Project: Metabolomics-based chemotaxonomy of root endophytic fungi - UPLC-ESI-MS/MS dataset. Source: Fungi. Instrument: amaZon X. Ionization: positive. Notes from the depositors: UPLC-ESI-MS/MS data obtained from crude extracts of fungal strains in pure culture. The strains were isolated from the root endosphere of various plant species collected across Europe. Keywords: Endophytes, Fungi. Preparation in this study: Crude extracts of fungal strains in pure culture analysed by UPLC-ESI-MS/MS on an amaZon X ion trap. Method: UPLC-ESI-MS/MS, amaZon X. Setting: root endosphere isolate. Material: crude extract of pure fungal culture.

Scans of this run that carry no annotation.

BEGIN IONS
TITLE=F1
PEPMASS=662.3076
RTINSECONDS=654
336.131 999
549.245 903
449.237 354
550.226 260
337.155 195
354.144 118
218.104 106
303.262 75
643.330 65
450.192 61
END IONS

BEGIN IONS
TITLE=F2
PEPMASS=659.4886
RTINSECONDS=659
640.349 999
641.284 601
642.316 203
336.162 165
549.323 77
303.262 42
643.271 34
232.118 26
428.370 26
218.086 21
END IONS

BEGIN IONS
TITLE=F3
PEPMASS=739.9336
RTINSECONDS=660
640.372 999
481.176 768
641.367 612
677.210 381
622.210 337
461.053 330
704.272 301
665.241 293
694.084 279
613.272 225
END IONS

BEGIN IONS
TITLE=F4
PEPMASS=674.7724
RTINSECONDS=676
656.338 999
247.081 875
513.308 718
303.182 479
428.323 369
657.372 280
495.361 277
359.206 225
514.267 217
377.244 207
END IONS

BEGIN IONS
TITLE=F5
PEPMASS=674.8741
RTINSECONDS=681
336.142 999
563.238 645
350.165 550
549.291 282
463.256 250
655.292 176
218.100 160
449.233 119
232.143 111
654.352 105
END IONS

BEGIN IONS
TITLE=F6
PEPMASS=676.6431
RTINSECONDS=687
563.270 999
336.133 879
350.151 490
549.230 455
463.221 298
564.261 203
449.204 181
337.170 177
218.068 128
550.248 113
END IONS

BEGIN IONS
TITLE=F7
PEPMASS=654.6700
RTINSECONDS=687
210.125 999
196.107 854
214.111 523
541.321 403
228.120 380
527.285 349
626.368 336
441.223 259
211.076 126
528.211 99
END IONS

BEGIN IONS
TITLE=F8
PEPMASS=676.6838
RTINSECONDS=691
563.273 999
336.133 890
350.181 549
549.276 485
463.249 309
564.270 269
218.097 183
449.244 174
337.142 171
550.304 102
END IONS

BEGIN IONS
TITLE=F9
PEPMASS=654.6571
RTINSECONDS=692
210.132 999
196.133 886
214.124 470
541.271 333
228.113 249
527.256 200
441.217 195
626.319 178
211.127 134
186.156 114
END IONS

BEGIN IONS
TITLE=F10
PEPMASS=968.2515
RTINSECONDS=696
654.315 999
655.283 230
541.304 108
527.264 57
441.199 48
626.258 43
427.236 41
314.199 22
627.327 21
542.262 20
END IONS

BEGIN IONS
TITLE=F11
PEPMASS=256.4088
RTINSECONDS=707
102.131 999
116.091 437
158.136 225
172.160 186
130.089 159
200.198 143
144.101 122
186.127 115
107.084 105
111.108 97
END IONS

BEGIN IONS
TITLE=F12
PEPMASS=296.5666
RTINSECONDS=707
111.140 999
110.962 983
254.290 875
109.117 471
113.022 439
125.000 431
277.120 382
243.115 231
226.052 201
199.084 175
END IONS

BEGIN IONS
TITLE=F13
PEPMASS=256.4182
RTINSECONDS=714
102.088 999
116.146 414
186.123 187
158.088 140
144.191 130
214.202 124
200.207 113
111.110 111
237.122 102
130.125 82
END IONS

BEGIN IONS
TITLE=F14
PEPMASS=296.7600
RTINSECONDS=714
111.048 999
279.168 703
240.178 321
182.085 242
125.053 167
277.098 145
199.147 127
169.178 119
210.116 106
133.083 96
END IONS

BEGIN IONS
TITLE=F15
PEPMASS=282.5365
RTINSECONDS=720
247.204 999
265.222 807
135.139 212
248.228 200
149.130 170
163.137 161
266.209 154
191.196 107
177.176 100
125.152 86
END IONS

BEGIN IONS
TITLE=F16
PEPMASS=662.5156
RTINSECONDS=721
336.136 999
549.248 969
449.208 351
337.132 202
550.279 201
654.290 116
354.121 103
655.303 86
450.178 81
218.114 80
END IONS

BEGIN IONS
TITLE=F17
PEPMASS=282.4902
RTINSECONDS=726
247.218 999
265.209 759
248.224 201
135.117 178
149.153 172
191.138 163
266.176 135
163.136 133
177.115 100
111.102 86
END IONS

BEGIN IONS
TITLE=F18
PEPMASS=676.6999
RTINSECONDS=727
563.257 999
336.137 749
549.264 453
350.146 451
463.244 301
564.248 243
218.073 162
449.170 150
337.150 145
550.276 134
END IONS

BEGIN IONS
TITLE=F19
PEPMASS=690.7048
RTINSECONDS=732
563.247 999
350.144 842
577.268 508
336.137 397
463.241 280
578.287 232
351.153 202
564.269 200
477.281 194
232.150 153
END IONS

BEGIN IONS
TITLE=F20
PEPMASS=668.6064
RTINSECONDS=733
210.131 999
228.117 387
541.273 285
196.132 244
441.247 157
214.071 155
211.168 118
555.291 112
455.268 103
542.262 95
END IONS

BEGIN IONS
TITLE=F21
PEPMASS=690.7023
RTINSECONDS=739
350.152 999
563.274 952
577.265 592
336.140 498
564.244 275
463.242 229
351.151 204
477.278 150
368.162 122
232.086 115
END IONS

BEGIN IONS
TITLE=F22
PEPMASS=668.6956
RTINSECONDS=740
210.089 999
541.252 373
228.115 305
196.072 205
214.092 192
441.235 184
211.120 130
455.269 109
555.239 100
542.254 95
END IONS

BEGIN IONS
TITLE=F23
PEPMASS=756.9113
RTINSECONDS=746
728.546 999
470.235 744
459.219 624
443.202 566
431.219 455
712.474 417
444.236 390
729.498 375
417.206 297
415.231 285
END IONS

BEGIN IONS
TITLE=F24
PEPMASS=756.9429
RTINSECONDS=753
728.518 999
470.239 670
443.199 589
459.207 552
444.218 484
460.223 404
729.520 371
712.492 371
431.170 356
417.192 343
END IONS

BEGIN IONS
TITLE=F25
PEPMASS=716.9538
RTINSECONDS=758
688.512 999
432.429 738
689.490 395
647.488 391
627.504 314
433.421 288
619.554 218
648.494 150
628.532 140
531.512 140
END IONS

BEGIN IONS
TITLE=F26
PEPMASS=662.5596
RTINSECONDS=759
336.127 999
549.247 931
449.233 312
550.247 184
337.137 168
354.188 107
218.110 98
450.168 56
236.100 48
551.208 38
END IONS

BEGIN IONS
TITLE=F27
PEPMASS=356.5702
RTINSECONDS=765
338.341 999
296.339 529
339.299 245
297.308 121
314.336 10
END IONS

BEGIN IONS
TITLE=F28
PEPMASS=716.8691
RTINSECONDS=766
432.425 999
688.539 968
689.523 574
647.439 385
433.423 353
619.489 282
627.444 251
628.435 191
648.414 174
531.501 151
END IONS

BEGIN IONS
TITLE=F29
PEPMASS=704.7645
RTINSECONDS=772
577.278 999
350.155 981
477.254 301
578.273 276
351.168 186
232.097 139
591.289 97
368.164 77
364.185 76
250.100 56
END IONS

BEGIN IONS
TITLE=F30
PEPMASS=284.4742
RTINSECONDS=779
102.135 999
116.107 438
144.178 305
214.248 298
265.220 249
200.205 220
186.141 217
130.092 211
149.115 165
242.187 155
END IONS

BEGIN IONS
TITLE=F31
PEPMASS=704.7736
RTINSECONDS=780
577.267 999
350.163 940
477.236 260
578.270 218
232.096 175
351.138 144
368.154 129
478.290 67
352.150 51
495.293 49
END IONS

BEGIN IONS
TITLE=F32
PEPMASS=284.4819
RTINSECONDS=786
265.199 999
247.187 618
102.078 345
248.195 264
116.119 225
177.147 193
135.065 148
266.193 147
165.120 83
228.196 80
END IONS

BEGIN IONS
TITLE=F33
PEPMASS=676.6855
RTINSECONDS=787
562.305 999
448.243 772
563.281 511
336.138 278
449.248 193
350.182 187
549.273 163
463.235 148
648.361 101
564.257 97
END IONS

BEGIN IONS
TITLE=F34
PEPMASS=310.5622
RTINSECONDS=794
275.232 999
293.246 930
135.077 149
177.156 138
111.077 129
149.090 115
163.137 110
276.237 106
219.150 101
191.102 98
END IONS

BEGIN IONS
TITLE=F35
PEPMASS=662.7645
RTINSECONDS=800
549.250 999
336.142 850
449.231 321
550.228 217
337.157 171
218.074 119
354.150 103
380.260 81
450.204 56
551.158 52
END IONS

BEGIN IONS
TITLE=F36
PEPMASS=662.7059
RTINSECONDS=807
336.126 999
549.231 928
449.221 349
550.240 313
337.170 187
354.165 136
218.042 116
450.233 67
380.295 61
551.318 54
END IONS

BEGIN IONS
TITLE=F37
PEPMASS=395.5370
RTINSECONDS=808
311.185 999
377.299 978
269.196 478
251.130 415
293.175 323
378.270 230
325.197 220
307.229 205
312.199 176
271.165 138
END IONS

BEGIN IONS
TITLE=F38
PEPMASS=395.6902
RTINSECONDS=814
377.299 999
311.176 995
269.185 476
293.221 388
251.183 331
378.289 307
268.197 205
312.183 171
325.244 156
307.208 152
END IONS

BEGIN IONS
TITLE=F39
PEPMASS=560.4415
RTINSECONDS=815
542.270 999
427.312 699
543.230 264
409.235 222
391.255 208
401.269 207
393.305 172
428.277 147
348.311 140
516.352 105
END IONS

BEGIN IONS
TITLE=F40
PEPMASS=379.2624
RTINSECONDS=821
253.154 999
309.213 770
295.186 708
145.108 389
213.156 278
159.110 250
283.171 221
239.123 219
185.111 207
310.219 202
END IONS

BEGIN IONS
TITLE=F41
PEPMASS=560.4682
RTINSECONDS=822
542.304 999
427.305 780
543.280 273
391.264 268
401.296 222
409.317 205
428.352 130
381.287 125
383.281 120
393.296 119
END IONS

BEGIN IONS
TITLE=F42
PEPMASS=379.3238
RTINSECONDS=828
309.235 999
253.142 929
295.179 788
145.074 334
185.120 253
199.092 252
283.173 246
310.235 234
213.184 226
171.057 217
END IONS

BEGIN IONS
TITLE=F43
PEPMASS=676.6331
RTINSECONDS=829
563.272 999
336.141 917
350.149 547
549.272 387
463.235 277
564.271 213
449.219 125
337.142 124
351.178 98
232.165 92
END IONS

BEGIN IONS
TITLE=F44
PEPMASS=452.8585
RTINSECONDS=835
312.339 999
313.391 281
436.382 108
310.298 105
184.164 61
172.214 47
434.434 36
435.414 29
433.336 18
435.181 17
END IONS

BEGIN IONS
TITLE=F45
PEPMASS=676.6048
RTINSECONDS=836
563.266 999
336.129 918
350.164 583
549.262 527
463.248 308
564.256 204
449.220 173
658.287 141
351.162 113
354.174 110
END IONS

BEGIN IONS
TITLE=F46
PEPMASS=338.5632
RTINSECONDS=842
303.284 999
321.272 988
322.299 257
304.270 210
149.152 135
135.149 120
163.163 92
268.263 83
121.133 77
240.241 77
END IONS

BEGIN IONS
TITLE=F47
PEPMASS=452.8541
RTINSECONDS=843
312.371 999
313.365 232
310.368 101
172.197 69
184.203 52
436.381 50
410.381 33
434.424 32
311.388 23
314.367 20
END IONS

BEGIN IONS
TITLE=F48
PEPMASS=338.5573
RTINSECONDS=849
303.308 999
321.267 995
322.270 278
304.261 178
149.126 121
135.111 112
163.138 107
191.141 94
240.190 82
254.256 80
END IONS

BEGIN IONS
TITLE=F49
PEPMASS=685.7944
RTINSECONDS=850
640.291 999
641.266 747
639.974 354
667.369 276
666.388 244
405.204 239
665.473 220
454.283 210
668.313 183
196.037 152
END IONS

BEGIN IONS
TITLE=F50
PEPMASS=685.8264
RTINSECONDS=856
640.344 999
640.043 357
641.362 223
639.528 216
436.272 189
668.192 176
314.303 147
669.237 138
196.109 135
427.195 134
END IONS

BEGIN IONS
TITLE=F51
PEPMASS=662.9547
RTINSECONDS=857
549.260 999
551.255 882
336.144 786
607.313 605
495.233 440
552.242 345
449.215 327
550.265 304
337.136 188
608.292 158
END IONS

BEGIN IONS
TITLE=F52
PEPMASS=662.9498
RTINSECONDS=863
549.264 999
336.179 793
551.260 464
607.277 284
449.209 271
550.269 194
495.279 142
552.297 141
337.124 129
496.292 92
END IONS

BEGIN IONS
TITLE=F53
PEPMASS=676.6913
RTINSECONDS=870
563.260 999
336.136 941
350.174 490
549.243 443
463.239 309
564.256 288
449.258 193
337.146 180
218.089 130
351.160 120
END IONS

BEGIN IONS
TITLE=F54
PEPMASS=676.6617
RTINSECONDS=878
563.260 999
336.139 796
350.156 506
549.209 418
564.264 243
463.199 220
218.084 173
337.168 154
354.161 153
449.194 125
END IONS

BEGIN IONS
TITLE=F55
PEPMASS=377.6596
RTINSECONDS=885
159.101 999
171.121 834
157.092 588
197.108 353
253.161 345
251.109 174
211.069 145
160.114 135
293.180 133
142.078 126
END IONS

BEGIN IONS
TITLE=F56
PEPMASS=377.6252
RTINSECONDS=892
293.175 999
251.139 860
253.178 388
307.162 296
252.211 237
157.087 229
183.103 225
171.155 214
294.177 188
159.103 179
END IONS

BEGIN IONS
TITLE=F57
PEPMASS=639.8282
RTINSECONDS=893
196.112 999
214.074 616
527.259 458
427.172 251
622.374 231
623.508 173
612.297 153
621.414 136
359.203 124
283.239 111
END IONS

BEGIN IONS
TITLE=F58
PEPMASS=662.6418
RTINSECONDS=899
549.247 999
336.146 910
449.217 329
550.228 224
337.156 177
218.111 121
354.158 95
450.223 62
338.131 44
489.332 38
END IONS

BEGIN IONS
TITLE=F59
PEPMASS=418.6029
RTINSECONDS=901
140.010 999
401.400 984
142.056 839
399.265 704
168.005 703
390.277 642
364.307 637
349.017 625
261.019 611
402.392 578
END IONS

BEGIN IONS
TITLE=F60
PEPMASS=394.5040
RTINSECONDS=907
134.107 999
323.228 353
322.238 272
135.040 187
268.111 99
252.085 56
282.260 55
269.154 53
324.224 43
308.176 43
END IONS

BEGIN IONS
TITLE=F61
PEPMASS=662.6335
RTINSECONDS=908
336.159 999
549.264 989
449.210 281
550.268 275
337.158 265
354.167 128
218.090 126
450.214 100
489.267 96
338.130 40
END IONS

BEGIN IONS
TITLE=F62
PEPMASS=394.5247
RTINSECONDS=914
134.112 999
323.227 467
322.215 373
268.165 234
337.265 106
336.234 104
135.101 92
282.173 79
296.229 65
269.182 58
END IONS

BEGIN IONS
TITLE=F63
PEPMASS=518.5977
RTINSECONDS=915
486.364 999
487.287 314
458.426 122
502.426 79
499.360 65
488.355 65
459.423 60
500.440 53
501.398 52
476.438 42
END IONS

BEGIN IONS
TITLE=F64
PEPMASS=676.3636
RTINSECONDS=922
336.138 999
563.233 995
549.292 592
350.147 570
463.245 304
564.239 205
337.127 181
449.209 149
351.161 137
218.096 109
END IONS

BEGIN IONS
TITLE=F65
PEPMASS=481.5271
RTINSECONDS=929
355.171 999
356.123 202
325.202 168
453.266 40
420.394 31
326.178 27
410.055 23
463.273 21
357.201 17
341.114 16
END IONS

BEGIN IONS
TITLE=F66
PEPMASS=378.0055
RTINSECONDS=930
171.159 999
157.038 995
293.129 870
253.114 812
159.067 732
309.225 497
251.095 412
197.060 356
252.126 346
295.292 311
END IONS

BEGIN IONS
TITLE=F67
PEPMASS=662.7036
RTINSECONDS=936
549.264 999
336.154 907
449.240 332
550.219 202
337.129 168
218.113 137
354.131 87
450.208 56
338.097 46
551.224 45
END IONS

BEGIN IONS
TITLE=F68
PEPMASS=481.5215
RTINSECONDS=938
355.152 999
464.437 547
462.418 514
356.165 348
463.383 262
325.192 241
296.335 216
465.354 212
324.251 206
424.316 156
END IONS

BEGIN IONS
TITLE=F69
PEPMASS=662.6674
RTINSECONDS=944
549.240 999
336.163 988
449.221 314
550.246 224
337.101 202
218.058 144
354.178 99
450.222 90
551.220 47
236.107 35
END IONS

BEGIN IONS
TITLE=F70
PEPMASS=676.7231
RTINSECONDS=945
563.241 999
336.138 977
350.151 497
549.267 496
463.247 307
564.233 225
337.173 174
550.255 133
449.193 131
218.049 95
END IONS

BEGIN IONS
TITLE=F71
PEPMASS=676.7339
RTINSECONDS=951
563.253 999
336.131 996
350.147 530
549.229 449
463.269 387
564.231 258
337.125 233
449.205 217
218.094 175
354.138 136
END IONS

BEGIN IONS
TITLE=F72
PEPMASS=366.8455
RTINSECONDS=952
294.290 999
348.356 839
338.410 628
349.322 297
339.406 200
295.327 199
296.276 187
123.076 72
324.366 67
267.077 66
END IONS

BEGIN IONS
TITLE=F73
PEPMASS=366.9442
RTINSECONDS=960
338.364 999
348.379 879
294.301 621
296.212 239
267.192 220
168.009 176
324.363 174
228.234 174
339.350 167
285.991 163
END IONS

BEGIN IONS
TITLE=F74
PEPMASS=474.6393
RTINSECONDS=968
456.420 999
457.397 275
418.421 174
178.078 68
196.102 60
458.353 56
305.106 43
429.509 37
455.313 36
324.303 32
END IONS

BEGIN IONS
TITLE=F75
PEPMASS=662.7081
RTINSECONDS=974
549.256 999
336.145 985
449.214 380
550.208 255
337.136 175
218.072 133
354.178 111
450.202 78
338.150 68
551.195 42
END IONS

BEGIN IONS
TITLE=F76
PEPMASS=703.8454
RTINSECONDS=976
577.202 999
350.155 890
686.433 487
351.224 479
569.154 463
659.274 440
421.153 427
419.107 387
574.241 384
631.377 380
END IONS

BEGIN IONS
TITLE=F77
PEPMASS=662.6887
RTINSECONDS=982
549.249 999
336.124 780
449.201 342
550.220 276
337.128 185
218.075 131
354.135 94
450.201 79
551.202 48
236.087 38
END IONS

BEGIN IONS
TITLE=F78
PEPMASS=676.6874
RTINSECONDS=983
563.283 999
336.111 984
350.179 515
549.256 464
463.220 258
564.228 214
337.163 207
550.171 115
354.128 111
449.209 110
END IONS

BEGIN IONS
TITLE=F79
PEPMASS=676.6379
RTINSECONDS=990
563.245 999
336.124 884
350.168 468
549.233 401
463.244 278
564.240 243
218.107 148
337.100 142
449.215 111
351.125 92
END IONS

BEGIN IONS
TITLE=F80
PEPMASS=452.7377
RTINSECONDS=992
434.357 999
435.367 280
350.331 235
406.419 216
296.325 158
436.311 113
380.364 78
156.070 74
351.386 70
407.352 54
END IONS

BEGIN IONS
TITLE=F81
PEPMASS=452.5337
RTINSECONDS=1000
434.389 999
380.354 542
296.325 424
312.346 358
436.413 292
324.308 272
435.284 269
350.330 246
338.370 198
406.426 187
END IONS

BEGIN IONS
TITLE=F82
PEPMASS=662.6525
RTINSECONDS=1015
549.251 999
336.135 900
449.234 297
550.245 216
337.140 145
218.098 117
354.124 97
450.200 58
236.058 31
551.308 29
END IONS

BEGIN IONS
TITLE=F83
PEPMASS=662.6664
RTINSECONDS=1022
549.235 999
336.110 861
449.204 350
550.259 194
337.129 138
218.110 115
354.151 75
450.152 63
551.294 55
236.092 39
END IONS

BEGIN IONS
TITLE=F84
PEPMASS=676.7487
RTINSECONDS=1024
563.231 999
336.142 858
350.152 500
549.229 458
463.238 308
564.210 271
337.162 193
449.222 134
351.127 111
354.153 100
END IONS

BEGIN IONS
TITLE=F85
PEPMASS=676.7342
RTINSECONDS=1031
563.235 999
336.137 927
350.138 588
549.237 538
463.237 324
564.232 251
337.141 192
218.092 152
550.255 149
351.172 121
END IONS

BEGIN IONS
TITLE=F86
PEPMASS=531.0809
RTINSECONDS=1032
195.044 999
512.419 826
349.044 720
251.038 488
296.247 477
362.793 477
513.388 314
472.144 307
511.357 280
487.414 265
END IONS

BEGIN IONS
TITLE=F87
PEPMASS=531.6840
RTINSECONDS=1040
195.043 999
251.070 599
512.360 248
296.288 210
339.258 163
359.222 159
514.336 145
337.173 144
349.163 130
515.416 120
END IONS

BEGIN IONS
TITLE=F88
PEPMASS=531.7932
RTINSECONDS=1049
194.997 999
349.070 686
296.360 630
512.417 520
251.047 519
362.839 213
359.351 147
513.401 129
411.318 121
514.383 119
END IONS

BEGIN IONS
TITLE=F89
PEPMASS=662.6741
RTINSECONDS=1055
549.229 999
336.132 895
449.224 341
550.224 187
337.135 178
218.128 121
354.149 89
450.163 60
551.264 50
467.259 27
END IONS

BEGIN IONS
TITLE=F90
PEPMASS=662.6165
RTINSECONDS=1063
549.246 999
336.138 870
449.209 291
550.214 228
337.122 154
218.112 102
354.125 78
450.220 66
551.215 47
338.135 45
END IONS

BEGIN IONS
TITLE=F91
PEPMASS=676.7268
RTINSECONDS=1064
563.292 999
336.162 919
549.256 486
350.195 443
463.192 296
564.231 256
449.188 155
337.155 141
550.223 132
351.089 128
END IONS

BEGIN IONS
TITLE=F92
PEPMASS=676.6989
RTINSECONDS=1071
563.270 999
336.149 790
350.158 440
549.227 391
463.233 302
564.257 199
337.171 149
449.184 147
218.076 115
351.193 104
END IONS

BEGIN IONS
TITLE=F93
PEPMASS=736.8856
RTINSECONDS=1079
456.352 999
474.361 540
480.347 458
457.285 286
716.539 263
498.357 222
236.094 176
481.294 135
475.373 113
717.538 100
END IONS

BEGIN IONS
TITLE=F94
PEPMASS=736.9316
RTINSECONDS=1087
456.346 999
480.384 517
474.389 396
457.384 272
716.468 233
236.139 190
481.308 133
498.345 120
593.509 107
475.343 107
END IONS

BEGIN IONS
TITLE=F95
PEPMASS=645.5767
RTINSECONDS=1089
527.416 999
628.516 946
603.213 938
628.189 931
625.148 815
622.628 682
441.337 588
627.558 577
598.342 555
463.209 553
END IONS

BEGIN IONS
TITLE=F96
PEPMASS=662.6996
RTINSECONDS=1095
549.242 999
336.155 711
550.259 292
449.183 268
551.217 223
607.378 156
337.105 123
495.222 114
218.045 111
354.162 82
END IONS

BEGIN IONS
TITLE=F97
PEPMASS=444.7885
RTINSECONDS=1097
345.867 999
399.264 792
398.840 534
365.353 447
366.150 447
366.993 238
365.815 235
364.874 180
363.802 179
368.046 153
END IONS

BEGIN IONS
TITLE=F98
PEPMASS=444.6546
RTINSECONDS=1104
345.830 999
398.938 983
398.043 842
364.731 498
367.824 429
343.826 422
364.361 420
346.842 406
363.756 355
368.437 353
END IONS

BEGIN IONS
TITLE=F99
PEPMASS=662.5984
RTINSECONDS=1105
549.236 999
336.105 912
495.219 397
449.193 362
607.258 340
551.289 330
337.136 201
218.084 180
652.736 165
550.332 161
END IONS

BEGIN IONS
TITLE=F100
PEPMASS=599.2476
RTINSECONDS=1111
582.482 999
520.866 487
578.220 421
589.814 369
576.116 361
555.296 356
577.806 296
551.966 265
581.596 258
361.839 244
END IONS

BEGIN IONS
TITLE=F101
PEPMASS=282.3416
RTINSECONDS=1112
265.220 999
247.156 950
263.197 334
135.123 253
245.200 234
149.105 209
163.137 194
266.134 186
191.101 165
248.183 165
END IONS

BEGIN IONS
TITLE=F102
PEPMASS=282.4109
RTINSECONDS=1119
247.193 999
265.155 489
135.129 194
248.191 150
125.036 149
163.165 149
165.083 109
177.149 105
141.975 83
266.241 81
END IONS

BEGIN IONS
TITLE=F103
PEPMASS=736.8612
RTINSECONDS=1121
456.368 999
717.541 857
474.365 724
457.383 645
656.791 393
718.681 374
629.933 333
690.176 280
674.223 277
601.209 277
END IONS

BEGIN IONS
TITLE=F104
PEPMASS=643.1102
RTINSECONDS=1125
550.909 999
601.460 604
505.428 443
588.648 434
627.397 414
616.897 327
528.321 320
626.027 289
613.537 276
620.570 273
END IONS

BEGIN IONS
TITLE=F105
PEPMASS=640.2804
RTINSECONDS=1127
622.259 999
427.188 763
196.099 754
621.244 603
214.042 488
527.234 415
622.673 298
616.489 252
546.898 249
629.053 247
END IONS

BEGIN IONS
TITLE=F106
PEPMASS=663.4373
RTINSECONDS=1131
551.292 999
607.312 814
336.116 611
549.245 527
449.248 332
608.387 258
552.207 249
550.360 216
495.304 195
496.274 169
END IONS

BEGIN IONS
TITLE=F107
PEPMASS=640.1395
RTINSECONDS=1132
621.197 999
196.127 576
622.160 425
527.240 247
619.710 231
527.013 224
623.200 203
213.995 184
616.543 174
624.379 138
END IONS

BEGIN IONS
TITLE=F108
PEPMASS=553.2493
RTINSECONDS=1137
361.857 999
493.452 190
455.147 187
543.553 179
523.685 177
493.954 166
436.085 161
492.271 157
492.906 149
491.378 134
END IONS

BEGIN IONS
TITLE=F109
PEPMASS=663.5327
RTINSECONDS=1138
607.303 999
336.131 524
551.183 435
608.409 410
549.291 401
552.347 276
495.212 262
615.827 156
449.223 141
550.221 138
END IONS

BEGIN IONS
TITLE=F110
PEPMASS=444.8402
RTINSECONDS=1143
370.711 999
259.147 700
167.092 698
411.304 669
355.991 615
334.022 584
399.897 431
250.085 332
365.741 287
440.803 215
END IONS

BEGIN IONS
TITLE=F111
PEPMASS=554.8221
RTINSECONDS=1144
544.303 999
535.991 978
552.772 784
465.898 618
536.616 571
512.740 425
219.053 420
537.097 360
468.835 354
238.959 342
END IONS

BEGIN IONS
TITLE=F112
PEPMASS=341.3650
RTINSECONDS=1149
109.110 999
322.214 679
272.116 509
123.046 458
319.064 425
335.117 405
331.367 359
252.928 330
248.116 308
293.803 300
END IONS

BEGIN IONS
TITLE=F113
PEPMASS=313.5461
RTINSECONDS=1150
109.141 999
257.104 894
123.084 786
213.897 567
172.074 563
117.116 522
297.084 429
166.084 422
290.773 403
239.183 402
END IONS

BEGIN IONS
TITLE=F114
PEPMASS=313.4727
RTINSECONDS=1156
257.141 999
296.268 954
109.084 531
137.034 511
296.835 477
121.147 380
215.035 372
169.084 364
123.071 334
230.928 230
END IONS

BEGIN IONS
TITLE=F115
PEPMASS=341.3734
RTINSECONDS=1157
108.978 999
285.185 994
323.022 796
163.147 776
321.803 771
265.310 703
137.022 681
295.107 626
233.147 519
146.991 418
END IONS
